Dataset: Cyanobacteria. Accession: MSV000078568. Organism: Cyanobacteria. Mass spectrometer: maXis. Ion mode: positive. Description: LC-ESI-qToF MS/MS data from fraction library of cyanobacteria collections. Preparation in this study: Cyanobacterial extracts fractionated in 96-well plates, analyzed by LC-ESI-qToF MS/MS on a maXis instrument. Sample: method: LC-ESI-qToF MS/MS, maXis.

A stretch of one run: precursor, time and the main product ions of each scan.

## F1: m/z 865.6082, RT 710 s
m/z | intensité
60.0062 | 3.8
158.9968 | 3.8
195.1889 | 4.0
226.9979 | 19.9
335.3367 | 3.6
374.3822 | 3.6
456.9330 | 3.6
492.8163 | 3.6
520.3552 | 7.2
522.5212 | 3.8
531.3492 | 5.1
533.3655 | 65.7
565.4109 | 5.6
567.0022 | 6.5
572.6074 | 3.6
591.3972 | 3.6
592.3210 | 4.0
592.3890 | 65.8
592.9301 | 5.9
593.3951 | 100.0
593.9349 | 4.2
594.4032 | 6.8
608.8193 | 3.5
627.6741 | 4.1
669.6941 | 4.1
694.7164 | 4.1
736.6919 | 6.9
863.9406 | 4.1

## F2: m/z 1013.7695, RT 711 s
m/z | intensité
192.1880 | 60.7
227.0427 | 51.2
249.2583 | 52.4
290.2591 | 57.2
335.3967 | 46.4
405.0755 | 50.0
419.4850 | 65.5
431.0850 | 72.6
432.0956 | 59.5
455.4096 | 50.0
494.7664 | 71.4
524.8047 | 48.8
533.0870 | 46.4
533.6985 | 55.9
541.1146 | 54.8
553.4791 | 54.8
611.5938 | 47.6
670.8600 | 55.9
731.6223 | 71.4
735.5745 | 47.6
735.8491 | 100.0
736.8413 | 54.8
764.9722 | 75.0
886.9423 | 60.7
893.9102 | 65.5
948.0659 | 52.4
982.5270 | 64.3
1012.1734 | 72.6

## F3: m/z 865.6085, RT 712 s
m/z | intensité
227.0457 | 17.8
243.0307 | 5.2
259.2344 | 4.4
305.3252 | 4.8
325.2878 | 4.6
400.4491 | 4.5
411.4468 | 4.5
423.4616 | 5.2
459.3927 | 6.1
519.4532 | 9.8
533.4744 | 35.2
534.4576 | 6.0
534.4898 | 6.7
546.4764 | 4.5
561.4742 | 8.2
591.5110 | 6.0
592.5143 | 85.8
593.5219 | 100.0
594.5206 | 6.1
661.1349 | 4.7
720.1552 | 4.9
722.8610 | 7.7
729.9163 | 5.0
735.8190 | 4.9
770.9713 | 5.2
779.8962 | 4.7
780.9276 | 5.1
864.0065 | 5.2

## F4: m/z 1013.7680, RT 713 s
m/z | intensité
135.0650 | 36.6
201.0364 | 47.3
217.0245 | 36.6
227.0432 | 100.0
281.1779 | 36.6
337.1569 | 46.4
340.2894 | 42.9
352.2804 | 39.3
376.4447 | 40.2
399.2914 | 39.3
431.0932 | 64.3
448.1032 | 41.1
494.7738 | 76.8
520.8001 | 37.5
553.5598 | 40.2
613.7087 | 64.3
651.1416 | 40.2
657.5988 | 47.3
683.5793 | 41.1
700.7366 | 42.9
735.8340 | 99.1
736.8447 | 52.7
757.8358 | 85.8
758.8491 | 43.8
843.9495 | 41.1
884.1714 | 40.2
893.9409 | 37.5
1010.2524 | 42.0

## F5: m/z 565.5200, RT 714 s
m/z | intensité
158.9954 | 28.1
188.1354 | 10.2
226.9990 | 100.0
227.0478 | 7.6
228.0044 | 8.7
241.2212 | 8.2
243.9898 | 7.8
268.0225 | 9.1
295.0035 | 19.7
326.3665 | 9.5
345.3076 | 8.9
363.0032 | 81.6
363.9984 | 13.1
431.0067 | 30.9
433.0721 | 6.8
503.5405 | 10.4
506.6792 | 8.5
521.7184 | 7.4
523.6683 | 5.9
526.4027 | 11.2
549.6577 | 8.7
562.5094 | 8.0
562.6365 | 11.2
563.5302 | 8.5
563.6311 | 19.7
563.7025 | 7.6

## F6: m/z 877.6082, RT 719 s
m/z | intensité
223.1098 | 10.1
236.1283 | 6.1
239.2331 | 26.1
295.1262 | 6.3
301.2126 | 6.1
313.2719 | 6.4
346.9905 | 7.3
441.2769 | 9.9
534.3732 | 6.6
536.2672 | 8.7
551.5228 | 7.1
587.3094 | 6.7
593.2725 | 15.9
594.2808 | 32.7
595.2720 | 16.3
596.2963 | 11.7
621.3547 | 11.7
639.4495 | 8.3
691.5543 | 6.9
735.5421 | 14.6
736.5333 | 10.4
795.9222 | 6.9
873.5771 | 25.4
873.6720 | 11.6
874.5684 | 13.4
874.6658 | 8.3
875.5923 | 9.4
877.6037 | 100.0

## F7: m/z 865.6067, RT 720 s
m/z | intensité
97.1017 | 2.1
153.0507 | 2.1
183.0600 | 2.2
226.9499 | 6.0
244.0262 | 2.1
282.2767 | 2.1
304.1911 | 2.3
313.2703 | 2.5
320.8604 | 2.1
362.9316 | 3.3
460.3693 | 2.2
498.8987 | 5.2
533.2526 | 11.2
566.8914 | 3.3
584.4935 | 2.3
592.2684 | 6.2
593.2756 | 12.3
610.3773 | 2.5
627.7774 | 2.3
735.5358 | 8.1
736.5460 | 6.7
737.5446 | 2.7
789.7923 | 2.1
806.7578 | 2.1
861.6016 | 2.4
862.5369 | 2.1
863.7590 | 2.4
865.6046 | 100.0

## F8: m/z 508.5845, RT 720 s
m/z | intensité
170.1067 | 4.2
226.9466 | 3.8
236.2373 | 4.2
254.2879 | 4.5
271.3101 | 2.7
282.2800 | 3.9
306.0267 | 3.1
371.1678 | 4.1
389.1797 | 4.1
417.3007 | 3.2
432.4212 | 3.1
451.8003 | 4.1
492.4794 | 2.7
492.5438 | 3.1
505.3965 | 3.7
505.4278 | 3.9
505.8261 | 4.3
506.5167 | 3.6
506.5625 | 9.9
508.5797 | 100.0

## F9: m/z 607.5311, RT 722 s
m/z | intensité
179.1293 | 9.1
195.0682 | 9.7
200.9541 | 7.6
207.0641 | 9.1
235.1627 | 8.8
254.2889 | 7.3
255.2356 | 7.5
273.2572 | 7.5
282.3163 | 10.8
284.2625 | 7.3
291.1901 | 7.3
297.3390 | 7.3
338.3837 | 7.3
368.9836 | 8.2
495.0904 | 8.2
520.6022 | 6.9
521.5999 | 6.7
538.5772 | 6.7
541.3012 | 7.6
570.3810 | 7.1
578.6160 | 7.6
604.4178 | 5.4
604.4738 | 10.4
604.5298 | 6.3
604.9290 | 10.6
605.4169 | 9.5
605.4676 | 9.1
607.5280 | 100.0

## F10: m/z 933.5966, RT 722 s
m/z | intensité
100.1115 | 6.2
158.9642 | 8.8
226.9547 | 13.1
354.1227 | 6.7
362.9283 | 7.0
451.3511 | 6.4
454.4940 | 10.3
494.5816 | 6.4
497.3116 | 7.0
504.2558 | 12.3
505.2166 | 6.4
523.6064 | 7.9
524.8414 | 8.8
551.5225 | 7.0
594.9937 | 7.3
609.3476 | 6.5
675.4599 | 6.8
693.2969 | 8.7
735.5244 | 10.6
796.5620 | 6.8
865.6009 | 100.0
866.6000 | 44.5
867.6282 | 12.3
917.6206 | 6.4
929.6182 | 11.4
929.7182 | 7.6
930.7556 | 7.8
931.6300 | 9.4

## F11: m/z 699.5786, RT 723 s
m/z | intensité
120.0426 | 9.1
158.9630 | 31.3
162.0909 | 8.4
194.0824 | 12.5
198.1013 | 7.8
226.9532 | 48.9
227.9605 | 8.2
313.3071 | 9.1
329.1586 | 16.4
362.9253 | 25.2
416.3987 | 8.2
430.9123 | 37.1
432.9267 | 9.7
496.2817 | 8.4
498.8345 | 8.4
498.9042 | 17.9
542.4982 | 9.5
558.4894 | 11.0
566.8802 | 11.2
615.4740 | 8.4
628.5386 | 8.6
629.5270 | 8.6
633.2278 | 9.7
680.5442 | 8.2
684.6039 | 8.8
696.5793 | 16.4
697.5483 | 11.6
699.5745 | 100.0

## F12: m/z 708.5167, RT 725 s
m/z | intensité
209.1953 | 7.3
226.9560 | 12.4
282.2737 | 8.1
382.8921 | 8.9
383.1453 | 8.7
439.2019 | 31.2
440.2112 | 7.7
441.2139 | 9.3
443.3376 | 7.1
455.3191 | 10.8
465.2210 | 8.3
495.2665 | 72.6
496.2726 | 12.6
497.2736 | 16.0
523.6036 | 8.7
551.3276 | 51.5
551.4589 | 7.3
552.3339 | 31.4
553.3373 | 9.1
607.3878 | 28.0
608.4019 | 11.4
663.4517 | 100.0
664.4530 | 58.4
690.6405 | 7.3
704.8035 | 7.7
705.4736 | 17.7
705.6802 | 7.3
708.5181 | 73.2

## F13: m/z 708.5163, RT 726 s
m/z | intensité
108.0410 | 3.7
128.9498 | 3.8
158.9676 | 3.7
166.0838 | 4.2
226.9611 | 4.2
228.9568 | 3.6
233.0679 | 3.6
262.7791 | 3.9
273.2313 | 4.7
364.1598 | 3.6
424.3265 | 4.2
439.2050 | 23.3
440.2177 | 5.9
494.5561 | 5.1
495.2688 | 100.0
496.2695 | 30.4
496.3359 | 3.7
497.2749 | 13.4
506.3632 | 4.9
551.3298 | 63.1
552.3346 | 22.3
607.3923 | 17.1
608.4000 | 12.0
647.2345 | 3.7
663.4556 | 62.4
664.4569 | 35.3
665.4493 | 8.5
708.5121 | 70.8

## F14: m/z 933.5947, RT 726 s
m/z | intensité
111.1142 | 10.7
226.9536 | 17.8
239.0953 | 11.1
269.1278 | 11.3
275.1236 | 10.9
276.1638 | 9.7
277.1437 | 10.4
277.2199 | 10.0
350.2462 | 10.4
434.2315 | 10.7
452.5111 | 14.1
479.2679 | 10.0
497.3434 | 9.7
498.3292 | 12.7
503.2410 | 27.3
505.2755 | 10.4
566.8757 | 13.4
582.1891 | 10.2
679.3875 | 11.6
685.4341 | 10.0
735.5342 | 16.4
833.7874 | 10.7
865.6039 | 100.0
866.6018 | 44.2
867.6077 | 32.4
902.6530 | 10.7
929.6802 | 14.1
931.6483 | 15.5

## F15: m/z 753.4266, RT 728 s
m/z | intensité
218.1476 | 4.8
243.9371 | 5.4
264.2665 | 5.5
289.2487 | 6.6
320.8542 | 4.8
390.9570 | 4.8
469.2691 | 5.1
480.9256 | 6.2
494.6931 | 5.1
505.4907 | 5.2
507.3181 | 5.3
552.4447 | 4.7
555.8368 | 5.5
615.0807 | 5.4
635.3046 | 5.5
685.4306 | 100.0
686.4354 | 64.5
686.5168 | 8.2
687.4439 | 13.6
688.5745 | 9.4
703.4411 | 5.8
709.3718 | 16.0
710.3732 | 12.9
711.3645 | 9.4
712.3810 | 19.9
726.4478 | 6.8
751.5358 | 4.8
753.4197 | 18.4

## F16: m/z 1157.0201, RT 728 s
m/z | intensité
199.1325 | 2.4
209.8040 | 2.5
226.9507 | 4.1
355.1736 | 2.8
362.9194 | 4.9
430.9117 | 4.0
437.4940 | 2.2
494.3700 | 2.2
494.5612 | 100.0
495.3995 | 3.0
495.5667 | 43.6
496.4452 | 4.8
496.5713 | 11.4
497.4386 | 2.8
497.5721 | 3.5
498.9031 | 13.5
531.3005 | 2.2
559.3710 | 2.2
669.7157 | 2.7
685.4290 | 19.4
686.4340 | 9.1
687.4351 | 4.9
837.4859 | 2.3
1013.7799 | 2.4
1021.7168 | 2.2
1087.8218 | 2.6
1113.6744 | 2.8
1157.0046 | 13.9

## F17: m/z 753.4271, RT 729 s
m/z | intensité
226.9538 | 4.9
279.1168 | 4.0
417.1425 | 5.2
424.7705 | 4.0
549.4321 | 3.6
601.4941 | 3.4
625.4510 | 3.3
685.0074 | 3.3
685.2784 | 4.2
685.4297 | 100.0
685.5234 | 4.9
686.4348 | 39.5
686.9153 | 3.5
687.4345 | 5.7
688.4481 | 4.5
690.8855 | 3.4
700.6474 | 3.4
702.6009 | 4.0
709.3738 | 8.7
710.3887 | 11.3
711.3740 | 13.3
712.3882 | 6.0
713.3671 | 4.7
729.3609 | 3.7
734.6974 | 4.0
739.1440 | 3.4
751.3910 | 3.3
751.5148 | 5.4

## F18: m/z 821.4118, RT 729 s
m/z | intensité
90.9796 | 11.2
107.9660 | 9.9
157.0968 | 14.0
160.1348 | 9.9
161.1084 | 20.7
162.1095 | 9.1
162.1277 | 11.0
243.9404 | 10.8
327.1489 | 8.2
383.2900 | 10.6
430.9153 | 16.4
430.9458 | 9.5
472.9458 | 8.0
498.9036 | 9.5
504.1273 | 8.8
512.3969 | 8.0
525.3676 | 9.1
558.4823 | 10.1
570.5169 | 11.9
685.4283 | 100.0
686.4407 | 48.3
687.4373 | 12.5
688.4237 | 11.2
726.4591 | 12.1
762.5782 | 10.1
796.1757 | 10.1
817.5553 | 9.5
817.6599 | 8.6

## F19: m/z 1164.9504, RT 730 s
m/z | intensité
158.9601 | 3.8
169.1101 | 5.5
226.9494 | 12.2
362.9296 | 6.1
377.3050 | 3.7
443.8115 | 3.5
495.3977 | 3.5
498.8993 | 10.6
499.5127 | 3.5
499.8983 | 6.7
502.4443 | 3.5
508.5796 | 4.9
509.4591 | 3.8
565.2664 | 3.8
684.4606 | 3.5
685.4283 | 100.0
686.4348 | 47.2
687.4293 | 15.1
688.4348 | 6.3
708.5326 | 4.0
735.5446 | 5.1
801.4860 | 5.0
807.2380 | 4.1
819.4815 | 4.5
892.6288 | 3.5
1013.7556 | 3.5
1118.6948 | 3.8
1164.9341 | 19.7

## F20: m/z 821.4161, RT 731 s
m/z | intensité
140.0450 | 7.0
157.0775 | 6.8
158.0569 | 8.1
160.1129 | 9.7
161.1075 | 23.8
162.1264 | 11.6
163.0933 | 10.9
163.1238 | 7.0
164.1422 | 13.6
226.9504 | 10.1
339.8164 | 8.5
429.3708 | 8.3
477.3166 | 9.7
567.4098 | 7.2
580.5607 | 7.4
626.6689 | 7.4
661.5701 | 10.3
685.4319 | 100.0
686.4358 | 43.2
687.4363 | 17.1
696.2665 | 11.4
711.5534 | 7.2
750.6033 | 8.5
774.7820 | 8.5
807.6325 | 7.2
817.6375 | 10.1
818.0841 | 9.9
818.7047 | 7.4

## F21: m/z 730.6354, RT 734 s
m/z | intensité
107.9685 | 2.3
141.1305 | 2.7
158.9666 | 2.7
226.9520 | 4.1
251.2445 | 2.8
256.9615 | 2.5
320.8665 | 2.3
362.9265 | 2.4
460.9246 | 2.3
494.5623 | 2.3
495.5592 | 2.4
520.1728 | 2.7
544.4120 | 2.3
566.8857 | 2.8
600.4950 | 8.4
614.5207 | 2.3
685.4344 | 61.6
686.4360 | 100.0
687.2625 | 2.8
687.4368 | 46.7
688.0349 | 3.3
688.4414 | 6.9
689.4455 | 2.5
712.6234 | 2.7
727.4695 | 3.2
727.5875 | 2.8
727.6795 | 4.8
730.6278 | 13.6

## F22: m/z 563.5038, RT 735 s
m/z | intensité
109.0322 | 0.9
158.9630 | 4.7
160.9629 | 0.8
226.9506 | 8.5
254.2857 | 0.9
263.1241 | 0.7
278.2843 | 0.8
278.3241 | 0.8
282.3133 | 0.8
284.2885 | 0.9
294.9362 | 3.6
329.6574 | 1.0
362.9283 | 6.7
381.7622 | 1.0
383.0816 | 0.9
408.4271 | 0.8
426.2508 | 0.8
430.9152 | 7.9
431.9262 | 1.7
454.0231 | 1.0
498.8995 | 0.8
548.5363 | 1.1
560.3918 | 2.1
560.4623 | 1.3
560.5259 | 1.4
561.0941 | 0.8
561.5069 | 1.5
563.5005 | 100.0

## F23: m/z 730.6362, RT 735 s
m/z | intensité
158.9686 | 4.9
226.9495 | 16.6
237.1477 | 4.0
242.9232 | 4.3
318.2349 | 4.0
390.2908 | 4.0
404.3182 | 4.3
430.9109 | 6.5
441.2933 | 4.3
462.8613 | 4.1
522.5962 | 4.3
553.7963 | 4.0
600.4905 | 6.7
611.5013 | 4.2
661.5298 | 6.5
679.3553 | 4.2
684.0114 | 4.3
685.1414 | 4.8
685.4318 | 49.4
686.4373 | 100.0
687.4435 | 26.5
688.4514 | 12.1
727.5185 | 4.5
728.4482 | 5.8
728.5795 | 5.3
728.6181 | 6.2
728.7790 | 4.4
730.6304 | 14.5

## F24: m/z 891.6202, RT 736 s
m/z | intensité
163.1496 | 6.4
239.2368 | 5.6
395.7443 | 5.7
437.2893 | 5.8
494.5685 | 9.9
515.8979 | 5.8
539.2400 | 39.9
540.2497 | 9.0
544.4506 | 5.9
549.2548 | 7.5
592.2651 | 7.0
594.2567 | 5.8
609.2654 | 12.6
610.2809 | 7.2
612.7184 | 5.9
619.5113 | 6.4
634.8983 | 6.7
667.4051 | 5.6
734.9343 | 5.6
735.5421 | 8.8
887.5491 | 7.7
887.5740 | 12.7
887.6613 | 6.4
888.5708 | 20.5
888.6779 | 6.3
889.5927 | 8.8
889.6966 | 9.0
891.6152 | 100.0

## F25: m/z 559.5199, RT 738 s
m/z | intensité
226.9473 | 14.0
230.9269 | 6.5
237.2209 | 6.2
255.2288 | 7.1
262.1044 | 6.7
293.1662 | 7.0
294.9307 | 5.6
316.8474 | 5.2
348.3405 | 7.1
352.8930 | 9.1
354.1146 | 8.2
357.1586 | 5.5
371.2228 | 6.5
409.4684 | 5.9
488.9530 | 6.1
490.4108 | 5.5
511.4576 | 5.5
540.5319 | 5.3
554.1000 | 6.4
557.0930 | 5.6
557.4850 | 4.6
557.5347 | 5.9
557.8449 | 6.1
559.5136 | 100.0

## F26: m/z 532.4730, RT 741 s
m/z | intensité
158.9667 | 9.3
164.0763 | 11.5
184.2049 | 7.8
218.9084 | 9.1
219.0910 | 9.1
226.9514 | 44.8
228.9562 | 9.7
256.2608 | 8.4
284.3189 | 5.6
308.8497 | 9.5
362.9207 | 4.9
378.3212 | 9.5
430.9096 | 7.0
453.7820 | 9.3
488.4132 | 8.4
497.3166 | 8.4
512.6707 | 12.1
529.3754 | 6.4
530.3741 | 8.6
530.4856 | 6.2
530.5309 | 6.4
532.4703 | 100.0

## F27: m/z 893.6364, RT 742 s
m/z | intensité
149.0504 | 21.9
226.9922 | 25.0
235.1344 | 17.3
239.2792 | 16.5
253.1168 | 16.5
259.1342 | 18.1
314.3336 | 30.4
319.2865 | 16.9
383.3537 | 22.7
383.6733 | 18.1
468.2456 | 16.9
494.6758 | 25.8
537.3274 | 19.2
539.3425 | 88.1
539.4103 | 18.1
540.3461 | 35.0
591.1807 | 17.3
611.3790 | 19.2
611.5691 | 19.2
635.4973 | 16.9
637.5178 | 30.0
686.7270 | 18.1
735.6774 | 68.1
736.6794 | 24.2
737.7021 | 21.2
822.8142 | 16.5
890.7549 | 23.8
891.7917 | 100.0

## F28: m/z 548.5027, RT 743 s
m/z | intensité
140.9942 | 53.0
216.1602 | 47.0
230.9798 | 41.0
263.1833 | 47.0
277.2021 | 48.0
408.4271 | 35.0
428.3061 | 49.0
434.9765 | 39.0
445.3749 | 35.0
481.5165 | 85.0
507.3361 | 40.0
511.0912 | 41.0
529.4281 | 43.0
532.5884 | 40.0
545.4675 | 28.0
546.4712 | 55.0
546.5702 | 100.0
546.6307 | 34.0
546.6768 | 36.0
548.5012 | 46.0

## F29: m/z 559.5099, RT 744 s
m/z | intensité
226.9938 | 100.0
252.1764 | 42.7
290.9324 | 43.7
305.2345 | 39.8
320.9380 | 36.9
421.9612 | 34.0
423.4180 | 35.0
491.0992 | 34.0
538.6600 | 37.9
542.5708 | 35.9
554.5270 | 32.0
556.6526 | 53.4
557.6415 | 35.9

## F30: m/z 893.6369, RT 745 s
m/z | intensité
179.1823 | 8.7
226.9497 | 11.1
310.1409 | 6.3
313.2694 | 9.0
419.2077 | 6.4
466.5462 | 6.4
475.3487 | 8.1
496.5166 | 8.2
516.8281 | 7.5
526.4377 | 6.4
539.2437 | 39.1
540.2391 | 10.0
609.2183 | 6.3
611.3135 | 6.1
635.3714 | 9.7
638.3810 | 8.5
639.4029 | 6.7
692.9720 | 6.6
714.7421 | 7.8
735.5375 | 19.6
736.5470 | 12.0
737.5344 | 6.3
822.9525 | 6.4
829.6635 | 6.1
890.5582 | 9.3
890.6467 | 6.7
891.6091 | 67.3
893.6299 | 100.0

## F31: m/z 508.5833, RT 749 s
m/z | intensité
226.2606 | 5.5
226.9531 | 4.5
240.2694 | 4.0
243.0603 | 5.1
270.3146 | 3.9
273.1361 | 4.3
284.2867 | 3.9
331.2574 | 5.1
445.9727 | 4.2
453.7910 | 4.1
493.5604 | 5.0
505.5016 | 4.1
506.3510 | 3.0
506.5740 | 5.3
508.5816 | 100.0

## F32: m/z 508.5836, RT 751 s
m/z | intensité
170.1959 | 7.5
226.9536 | 10.8
256.3084 | 5.1
277.1785 | 4.2
346.7890 | 4.8
372.1548 | 4.5
439.1461 | 4.3
453.7933 | 4.5
463.4645 | 4.4
471.1271 | 4.5
506.1289 | 4.5
506.4669 | 5.7
506.5628 | 10.3
508.5814 | 100.0
